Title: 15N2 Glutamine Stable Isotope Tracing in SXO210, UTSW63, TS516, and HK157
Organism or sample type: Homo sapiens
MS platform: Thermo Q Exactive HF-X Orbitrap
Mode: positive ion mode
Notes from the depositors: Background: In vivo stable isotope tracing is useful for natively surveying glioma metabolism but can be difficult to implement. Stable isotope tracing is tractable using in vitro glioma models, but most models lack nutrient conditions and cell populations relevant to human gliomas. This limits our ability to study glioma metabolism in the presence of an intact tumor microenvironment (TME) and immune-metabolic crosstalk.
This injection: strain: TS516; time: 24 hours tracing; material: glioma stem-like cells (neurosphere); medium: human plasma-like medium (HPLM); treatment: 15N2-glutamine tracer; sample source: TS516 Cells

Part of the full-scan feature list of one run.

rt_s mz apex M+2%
628 378.056 4.4e4 -
628 354.025 4.3e4 -
628 297.081 4.3e4 -
628 404.818 4.2e4 -
628 160.908 4.2e4 -
628 476.786 4.0e4 -
628 212.841 3.9e4 -
628 400.806 3.9e4 -
628 158.012 3.6e4 -
628 294.093 3.3e4 -
630 340.864 7.2e4 -
630 224.837 5.2e4 -
630 540.741 5.0e4 -
630 280.857 4.7e4 -
630 160.910 4.3e4 -
630 314.146 4.2e4 -
630 204.097 4.1e4 -
630 160.096 3.4e4 -
630 365.206 2.9e4 -
630 300.858 2.9e4 -
630 322.076 2.6e4 -
631 196.868 2.9e5 -
631 300.843 1.9e5 -
631 420.791 1.0e5 -
631 284.869 9.7e4 -
631 316.816 9.1e4 -
631 338.799 6.1e4 -
631 374.845 5.2e4 -
631 278.870 4.2e4 -
631 322.825 4.2e4 -
631 472.974 4.0e4 -
631 311.133 3.4e4 -
631 220.886 3.3e4 -
631 377.916 3.2e4 -
631 208.934 3.1e4 -
632 186.034 4.6e5 -
632 331.053 3.7e5 -
632 262.896 6.9e4 -
632 122.056 6.4e4 -
632 89.079 3.3e4 -
632 329.037 2.9e4 -
633 156.076 2.3e5 -
633 313.063 3.5e4 -
633 266.114 3.0e4 -
633 227.063 2.8e4 -
634 122.071 9.8e4 -
634 144.047 3.8e4 -
634 90.074 3.6e4 -
635 172.922 3.4e4 -
637 136.061 1.8e5 -
637 94.929 1.6e5 -
637 195.122 3.1e4 -
638 180.903 7.5e4 -
639 104.992 1.1e5 -
639 158.921 1.0e5 -
639 164.929 7.8e4 -
639 338.883 7.0e4 -
641 160.901 4.6e5 -
641 196.877 4.4e4 -
641 398.849 3.6e4 -
641 118.088 2.7e4 -
642 80.948 1.1e5 -
642 224.836 3.8e4 -
642 139.050 2.5e4 -
644 152.056 3.7e4 -
644 295.058 3.4e4 -
645 353.025 1.3e5 -
645 466.011 1.0e5 -
645 304.898 7.4e4 -
645 487.993 5.2e4 -
645 82.945 4.5e4 -
645 382.875 4.3e4 -
645 481.985 3.8e4 -
646 444.029 3.4e5 -
646 96.921 1.1e5 -
646 103.061 1.1e5 -
646 375.007 5.0e4 -
646 98.919 3.9e4 -
646 503.967 3.7e4 -
646 235.079 2.7e4 -
647 78.955 3.4e5 -
647 175.143 2.6e5 -
647 112.895 6.1e4 -
647 236.898 3.5e4 -
647 352.054 3.0e4 -
647 234.917 3.0e4 -
648 119.089 8.5e4 -
648 105.042 3.3e4 -
648 522.929 3.2e4 -
648 375.901 2.7e4 -
649 484.973 2.2e5 -
649 269.017 1.5e5 -
649 142.948 1.3e5 -
649 320.872 5.9e4 -
649 528.938 4.2e4 -
649 309.164 3.6e4 -
651 506.943 6.5e4 -
651 213.159 3.0e4 -
651 202.885 3.0e4 -
651 544.911 2.7e4 -
651 420.831 2.7e4 -
651 528.925 2.6e4 -
652 506.955 8.1e4 -
652 502.000 3.6e4 -
653 200.893 4.2e4 -
653 310.008 2.6e4 -
654 278.902 5.0e4 -
654 72.081 3.0e4 -
654 315.066 2.6e4 -
655 72.081 7.0e4 -
655 156.980 5.6e4 -
655 266.865 4.1e4 -
657 322.909 6.4e4 -
657 244.932 4.0e4 -
657 97.028 2.6e4 -
658 199.998 4.9e4 -
659 483.989 4.3e4 -
659 290.927 3.5e4 -
660 252.971 1.9e5 -
660 258.979 7.7e4 -
660 448.118 3.4e4 -
660 376.992 2.6e4 -
661 236.997 2.2e5 -
661 274.953 8.2e4 -
661 215.015 4.0e4 -
661 268.945 2.6e4 -
664 223.081 2.7e4 -
665 252.048 3.1e4 -
669 311.133 2.6e4 -
671 424.100 1.5e5 -
671 446.081 5.4e4 -
671 164.127 4.2e4 -
671 388.225 2.6e4 -
671 118.064 2.5e4 -
672 136.061 1.8e5 -
672 302.822 3.3e4 -
672 190.071 2.8e4 -
672 280.850 2.8e4 -
672 284.847 2.6e4 -
672 202.885 2.5e4 -
673 328.073 3.1e4 -
673 300.821 2.7e4 -
674 286.848 3.2e4 -
677 75.055 4.4e5 -
677 122.084 6.3e4 -
679 206.066 2.7e4 -
680 390.981 3.1e4 -
682 90.074 4.9e4 -
684 298.186 3.1e5 -
684 122.083 8.3e4 -
684 224.834 4.7e4 -
684 118.088 3.5e4 -
684 122.088 2.7e4 -
685 146.925 6.0e4 -
685 239.113 5.6e4 -
688 104.992 1.5e5 -
688 486.061 6.0e4 -
688 149.059 2.6e4 -
689 160.901 4.0e5 -
689 464.079 1.5e5 -
691 523.996 9.3e4 -
691 122.107 5.2e4 -
692 369.248 4.4e4 -
692 260.906 3.9e4 -
693 76.075 8.2e4 -
693 224.834 4.5e4 -
693 185.128 4.4e4 -
693 545.977 3.0e4 -
693 419.314 2.8e4 -
693 558.787 2.7e4 -
693 110.060 2.6e4 -
693 376.837 2.5e4 -
694 312.899 3.2e4 -
694 232.061 2.9e4 -
695 252.048 3.2e4 -
696 618.995 8.6e4 -
696 662.958 6.9e4 -
696 646.985 6.9e4 -
696 130.061 3.7e4 -
696 442.963 3.0e4 -
696 122.088 2.7e4 -
696 357.248 2.6e4 -
698 598.065 8.9e4 -
698 668.967 3.0e4 -
699 625.002 1.5e5 -
699 640.976 9.7e4 -
699 422.034 3.7e4 -
699 365.206 2.5e4 -
700 603.021 2.5e5 -
700 97.028 1.7e5 -
700 315.078 9.1e4 -
700 426.989 7.2e4 -
700 684.940 3.6e4 -
700 524.953 2.7e4 -
700 240.093 2.6e4 -
700 840.935 2.6e4 -
701 87.055 4.6e4 -
701 122.073 2.7e4 -
702 341.002 4.4e4 -
702 362.983 2.6e4 -
